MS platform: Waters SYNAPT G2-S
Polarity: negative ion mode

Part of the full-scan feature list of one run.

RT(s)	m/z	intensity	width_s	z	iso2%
357	508.224	1.1e3	4	-	-
357	517.068	1.0e3	4	-	-
357	371.112	8.3e2	4	-	-
357	285.040	7.8e2	11	-	-
357	240.124	7.0e2	7	-	-
357	119.050	4.2e2	15	-	-
357	529.067	4.0e2	23	-	-
357	191.020	3.8e2	7	-	-
357	527.053	3.6e2	7	-	-
357	403.161	3.0e2	18	-	-
359	404.175	2.1e3	10	1	-
359	155.107	2.1e3	4	-	-
359	267.124	1.9e3	6	-	-
359	481.162	1.8e3	6	-	-
359	821.325	1.5e3	3	-	-
359	553.063	1.4e3	4	-	-
359	229.017	1.3e3	9	-	-
359	299.056	1.1e3	8	-	-
359	495.225	8.7e2	5	1	-
359	401.182	8.3e2	20	-	-
359	137.097	7.6e2	3	-	-
359	292.123	4.3e2	11	-	-
359	301.038	3.4e2	10	-	-
359	195.047	3.2e2	6	-	-
360	415.197	2.9e3	6	-	-
360	217.017	1.6e3	15	1	-
360	285.170	1.4e3	7	-	-
360	197.154	1.4e3	5	-	-
360	455.190	1.3e3	4	-	-
360	413.181	1.2e3	7	-	-
360	409.186	1.2e3	6	-	-
360	407.172	1.1e3	5	-	-
360	267.161	9.1e2	7	-	-
360	378.160	8.0e2	9	-	-
360	332.153	5.3e2	11	-	-
360	477.105	5.3e2	11	-	-
360	443.229	3.4e2	12	-	-
361	198.113	2.7e3	4	-	-
361	525.036	2.2e3	17	1	-
361	445.244	1.9e3	4	-	-
361	200.130	1.8e3	4	-	-
361	364.998	1.4e3	11	1	-
361	268.155	1.3e3	4	-	-
361	416.195	1.3e3	5	-	-
361	245.139	1.2e3	5	-	-
361	269.139	1.1e3	5	-	-
361	557.134	1.0e3	10	-	-
361	390.196	9.0e2	4	-	-
361	230.140	8.7e2	4	-	-
361	313.165	8.4e2	5	-	-
361	199.097	8.2e2	5	-	-
361	283.155	6.1e2	15	-	-
361	291.090	5.9e2	24	-	-
361	275.005	5.6e2	7	-	-
361	342.113	4.6e2	6	-	-
361	421.155	3.9e2	11	-	-
361	306.994	2.5e2	11	-	-
362	407.008	3.7e3	7	1	-
362	281.139	2.3e3	7	-	-
362	354.989	1.3e3	4	-	-
362	332.118	9.6e2	6	-	-
362	285.080	9.1e2	9	-	-
362	513.073	7.3e2	11	-	-
362	255.160	6.9e2	15	-	-
362	343.213	4.7e2	4	-	-
362	344.154	3.6e2	6	-	-
362	473.147	3.6e2	7	-	-
363	553.103	2.7e3	10	1	-
363	457.207	1.8e3	6	-	-
363	358.133	1.7e3	8	-	-
363	303.218	1.3e3	13	-	-
363	375.203	1.1e3	5	-	-
363	473.073	1.0e3	6	-	-
363	459.223	8.6e2	17	-	-
363	270.171	7.8e2	5	-	-
363	315.181	4.3e2	6	-	-
364	387.166	2.5e3	6	-	-
364	388.178	1.1e3	5	-	-
364	435.162	1.1e3	12	-	-
364	256.156	9.9e2	4	-	-
364	317.197	8.9e2	4	-	-
365	434.864	1.2e3	4	-	-
365	434.827	7.0e2	7	-	-
365	434.958	6.9e2	7	-	-
365	684.880	5.3e2	7	-	-
366	213.113	2.5e3	3	-	-
366	438.775	1.5e3	7	-	-
366	435.071	1.3e3	7	-	-
366	690.119	1.2e3	6	-	-
366	438.833	1.1e3	7	-	-
366	439.137	1.0e3	6	-	-
366	690.216	9.7e2	6	-	-
366	689.972	8.2e2	6	2	-
366	908.799	7.4e2	4	-	-
366	435.104	7.1e2	7	-	-
366	689.798	5.4e2	7	3	-
366	690.498	5.3e2	4	-	-
366	688.769	5.2e2	7	-	-
366	684.585	4.4e2	8	-	-
367	438.866	3.2e3	5	-	-
367	402.171	1.9e3	4	-	-
367	438.916	1.6e3	5	2	-
367	438.655	1.5e3	5	2	-
367	690.285	1.2e3	5	-	-
367	438.713	1.2e3	4	3	-
367	437.926	1.2e3	6	-	-
367	690.157	1.2e3	6	-	-
367	437.757	1.1e3	5	-	-
367	437.866	1.1e3	4	-	-
367	439.020	1.1e3	6	-	-
367	435.124	1.0e3	5	-	-
367	437.694	9.6e2	5	-	-
367	690.188	9.3e2	7	2	-
367	437.794	8.9e2	5	-	-
367	438.728	8.8e2	6	3	-
367	690.064	8.3e2	6	2	-
367	438.752	8.0e2	8	-	-
367	438.701	8.0e2	7	-	-
367	438.631	8.0e2	5	-	-
367	909.712	7.6e2	5	-	-
367	909.841	7.4e2	4	-	-
367	438.013	7.2e2	5	-	-
367	910.097	6.9e2	9	-	-
367	690.354	6.6e2	7	3	-
367	909.463	6.6e2	8	-	-
367	909.257	6.0e2	6	3	-
367	441.213	5.4e2	14	-	-
367	438.466	5.4e2	6	-	-
368	438.931	1.5e3	7	3	-
368	438.055	1.5e3	5	-	-
368	439.259	1.4e3	4	-	-
368	439.008	1.3e3	8	-	-
368	439.075	1.3e3	8	-	-
368	438.843	1.3e3	4	-	-
368	439.117	1.3e3	6	-	-
368	690.095	1.3e3	5	-	-
368	438.955	1.3e3	7	-	-
368	437.847	1.2e3	4	-	-
368	438.884	1.0e3	8	-	-
368	437.910	9.1e2	8	-	-
368	690.372	8.0e2	6	-	-
368	438.603	8.0e2	5	-	-
368	439.312	7.9e2	7	-	-
368	689.083	7.9e2	6	-	-
368	689.500	7.1e2	5	-	-
368	438.083	7.1e2	7	-	-
368	437.782	7.1e2	6	-	-
368	690.576	6.1e2	8	-	-
368	909.445	5.7e2	7	-	-
368	908.620	5.6e2	7	-	-
368	437.772	5.6e2	9	-	-
368	690.541	4.5e2	6	-	-
368	439.441	4.4e2	6	-	-
368	435.152	3.9e2	5	-	-
369	439.150	1.2e3	8	-	-
369	438.968	1.1e3	8	-	-
369	439.201	9.8e2	7	-	-
369	438.761	9.8e2	6	3	-
369	690.306	8.7e2	5	-	-
369	438.100	8.6e2	6	-	-
369	438.148	8.5e2	6	-	-
369	690.420	7.8e2	6	-	-
369	437.822	6.9e2	9	-	-
369	437.667	6.7e2	9	-	-
369	689.765	6.0e2	5	2	-
369	909.288	5.9e2	6	-	-
369	688.951	5.1e2	5	-	-
371	387.203	4.4e3	7	-	-
371	438.231	1.1e3	6	-	-
371	438.787	9.8e2	8	-	-
371	909.409	7.3e2	7	-	-
371	909.966	6.2e2	6	-	-
371	283.155	4.7e2	21	-	-
372	381.159	3.2e3	4	-	-
372	431.230	1.7e3	5	-	-
372	283.061	1.0e3	4	-	-
372	698.811	9.3e2	10	-	-
372	359.172	9.2e2	4	-	-
372	439.226	5.8e2	7	-	-
373	495.226	9.4e2	7	-	-
374	387.167	2.6e3	5	-	-
374	285.079	5.2e2	7	-	-
374	285.171	4.0e2	22	-	-
374	557.134	3.7e2	16	-	-
374	367.051	3.1e2	6	-	-
375	210.113	2.6e3	4	-	-
375	489.068	1.5e3	5	-	-
375	271.155	1.2e3	10	-	-
375	425.181	1.2e3	8	-	-
375	351.018	4.1e2	13	-	-
376	475.125	2.2e3	3	-	-
376	445.244	1.4e3	9	-	-
376	255.160	1.1e3	5	-	-
376	388.178	1.1e3	3	-	-
377	371.133	2.9e3	4	-	-
377	399.166	1.4e3	4	-	-
377	354.138	7.2e2	4	-	-
377	413.180	6.7e2	28	-	-
377	351.002	6.3e2	11	-	-
377	266.141	6.2e2	8	-	-
377	543.047	3.8e2	5	-	-
377	258.991	3.1e2	5	-	-
378	337.133	3.6e3	3	-	-
378	429.177	2.4e3	4	-	-
378	411.166	2.1e3	4	-	-
378	400.198	1.9e3	6	-	-
378	341.125	7.2e2	11	-	-
378	427.160	5.3e2	6	-	-
378	426.162	4.5e2	13	-	-
378	463.123	3.3e2	5	-	-
379	473.073	3.6e3	6	-	-
379	212.129	2.9e3	6	-	-
379	375.203	1.9e3	4	-	-
379	196.098	1.5e3	5	-	-
379	385.186	1.4e3	5	-	-
379	563.273	9.5e2	4	-	-
379	433.208	8.8e2	6	-	-
379	421.161	7.9e2	9	-	-
379	361.187	5.8e2	8	-	-
379	174.955	5.3e2	14	-	-
379	392.992	4.0e2	7	-	-
379	333.147	3.9e2	6	-	-
379	377.216	3.0e2	5	-	-
380	282.135	3.9e3	3	-	-
380	200.129	3.2e3	4	-	-
380	297.171	2.7e3	5	1	-
380	461.109	2.1e3	4	1	-
380	393.065	1.4e3	10	-	-
380	352.123	1.1e3	4	-	-
380	407.173	1.0e3	4	-	-
380	318.138	4.2e2	10	-	-
381	175.024	4.1e3	7	-	-
381	113.024	3.4e3	8	-	-
381	155.108	1.9e3	3	-	-
381	215.129	1.8e3	7	-	-
381	193.035	1.4e3	4	-	-
381	359.172	1.3e3	6	-	-
381	455.193	1.1e3	5	-	-
381	257.082	9.2e2	9	-	-
381	329.117	4.7e2	4	-	-
383	459.225	1.0e3	4	-	-
383	349.166	9.3e2	13	-	-
383	162.023	9.0e2	8	-	-
383	389.182	7.7e2	18	-	-
383	399.203	7.4e2	14	-	-
383	349.133	6.4e2	6	-	-
383	377.130	4.0e2	8	-	-
383	418.229	3.5e2	9	-	-
384	356.154	3.4e3	7	1	-
384	483.187	3.1e3	7	-	-
384	249.116	1.9e3	5	-	-
384	163.040	1.7e3	6	-	-
384	292.123	1.3e3	7	-	-
384	348.149	1.2e3	13	-	-
384	235.134	9.0e2	7	-	-
384	263.128	7.8e2	7	-	-
384	413.184	7.7e2	10	-	-
384	354.193	6.7e2	4	-	-
384	264.128	5.5e2	4	-	-
384	229.144	5.4e2	5	-	-
385	457.207	1.7e3	8	-	-
385	375.202	1.2e3	5	-	-
385	367.177	8.1e2	12	-	-
385	343.140	6.8e2	17	-	-
385	477.105	3.2e2	10	-	-
386	491.156	2.5e3	4	-	-
386	475.089	2.2e3	6	-	-
386	423.166	8.2e2	7	-	-
386	128.035	5.8e2	8	-	-
386	378.158	5.3e2	14	-	-
386	509.040	4.7e2	6	-	-
386	363.216	4.4e2	6	-	-
386	332.154	2.6e2	7	-	-
387	212.129	3.5e3	5	1	-
387	515.157	2.7e3	5	1	-
387	473.073	2.4e3	6	-	-
387	364.180	2.1e3	6	-	-
387	421.152	1.2e3	3	-	-
387	267.124	1.1e3	7	-	-
387	344.154	8.9e2	10	-	-
387	297.040	6.9e2	6	-	-
387	299.186	6.6e2	27	-	-
387	386.165	6.4e2	6	-	-
387	391.197	5.0e2	13	-	-
387	543.048	4.2e2	20	-	-
387	261.114	4.1e2	6	-	-
387	315.182	3.9e2	18	-	-
387	465.215	3.2e2	12	-	-
387	365.123	2.5e2	10	-	-
388	297.128	2.1e3	6	-	-
388	512.270	1.8e3	5	1	-
388	309.136	1.2e3	7	-	-
388	470.187	9.9e2	5	1	-
388	358.133	9.0e2	9	-	-
388	389.218	6.7e2	9	-	-
388	299.188	6.6e2	13	-	-
388	284.151	4.8e2	8	-	-
388	135.045	4.0e2	9	-	-
388	373.259	3.7e2	19	-	-
388	384.168	3.3e2	8	-	-
388	243.124	3.1e2	6	-	-
388	291.090	3.1e2	12	-	-
388	481.210	2.6e2	9	-	-
389	215.129	4.2e3	4	-	-
389	495.224	2.3e3	10	1	-
389	411.203	1.6e3	7	1	-
389	691.188	1.0e3	4	-	-
389	388.179	9.6e2	6	-	-
389	362.164	9.4e2	10	-	-
389	241.087	6.6e2	12	-	-
389	343.026	6.4e2	7	-	-
389	323.150	5.4e2	9	-	-
389	461.241	5.1e2	8	-	-
389	275.005	5.0e2	11	-	-
389	351.183	3.9e2	15	-	-
389	440.994	3.6e2	5	-	-
389	247.098	3.3e2	6	-	-
390	427.198	4.2e3	5	1	11
390	245.049	2.7e3	9	1	-
390	719.816	1.5e3	7	-	-
390	255.160	1.5e3	5	-	-
390	222.114	1.3e3	4	-	-
390	201.022	6.4e2	14	-	-
390	343.213	5.9e2	10	-	-
390	307.166	5.8e2	6	-	-
390	282.172	3.4e2	6	-	-
390	529.066	3.2e2	16	-	-
391	256.156	3.4e3	4	-	-
391	351.055	1.7e3	7	1	-
391	385.187	1.5e3	4	-	-
391	295.155	1.1e3	5	-	-
391	345.149	1.1e3	6	-	-
391	313.166	9.3e2	10	-	-
391	379.014	9.1e2	16	1	-
391	285.041	8.4e2	15	-	-
391	297.115	6.8e2	12	-	-
391	397.185	4.2e2	6	-	-
391	296.618	3.9e2	4	-	-
391	274.112	3.3e2	6	-	-
391	407.173	3.0e2	7	-	-
391	473.281	2.4e2	5	-	-
392	955.459	4.2e3	3	-	-
392	270.171	3.4e3	3	-	-
392	419.229	1.7e3	5	-	-
392	299.057	1.3e3	11	1	-
392	397.149	1.2e3	7	-	-
392	349.203	9.6e2	5	-	-
392	437.182	7.0e2	4	-	-
392	181.123	5.9e2	15	-	-
392	373.187	5.2e2	12	-	-
392	393.158	4.8e2	7	-	-
392	541.031	4.3e2	16	-	-
392	239.093	3.2e2	9	-	-
394	364.998	2.3e3	10	1	-
394	555.047	5.6e2	33	-	-
394	973.193	4.0e2	19	-	-
394	237.151	3.3e2	14	-	-
394	284.033	2.7e2	14	-	-
395	215.129	2.8e3	5	-	-
395	403.232	1.6e3	7	1	-
395	403.197	8.4e2	11	-	-
395	483.224	6.1e2	10	-	-
395	499.175	5.2e2	13	-	-
395	310.167	4.2e2	15	-	-
395	525.239	4.1e2	10	-	-
395	241.144	3.7e2	21	-	-
395	293.139	3.5e2	13	-	-
395	427.161	3.2e2	14	-	-
395	311.148	3.1e2	10	-	-
395	191.019	2.8e2	11	-	-
395	1003.203	2.6e2	9	-	-
396	149.061	2.9e3	12	1	-
396	162.023	2.3e3	5	-	-
396	193.035	1.8e3	5	-	-
396	451.159	1.8e3	7	-	-
396	199.134	1.3e3	6	-	-
396	288.127	1.2e3	4	-	-
396	319.049	1.2e3	10	-	-
396	455.191	8.0e2	7	-	-
396	245.012	4.6e2	13	-	-
397	227.129	3.2e3	6	-	-
397	225.113	2.4e3	5	-	-
397	425.181	2.2e3	7	-	-
397	183.139	1.5e3	5	-	-
397	406.191	1.4e3	4	-	-
397	266.140	1.1e3	5	-	-
397	316.122	9.4e2	7	-	-
397	443.192	7.2e2	10	-	-
397	251.129	7.0e2	7	-	-
397	459.224	6.5e2	12	-	-
397	314.106	6.3e2	5	-	-
397	509.042	2.8e2	8	-	-
398	327.218	3.8e3	6	1	-
398	356.153	2.5e3	7	1	-
398	369.122	1.1e3	7	-	-
398	283.191	7.3e2	9	-	-
398	217.018	5.9e2	18	-	-
398	367.213	5.0e2	13	-	-
398	449.145	4.5e2	5	-	-
398	387.168	4.1e2	10	-	-
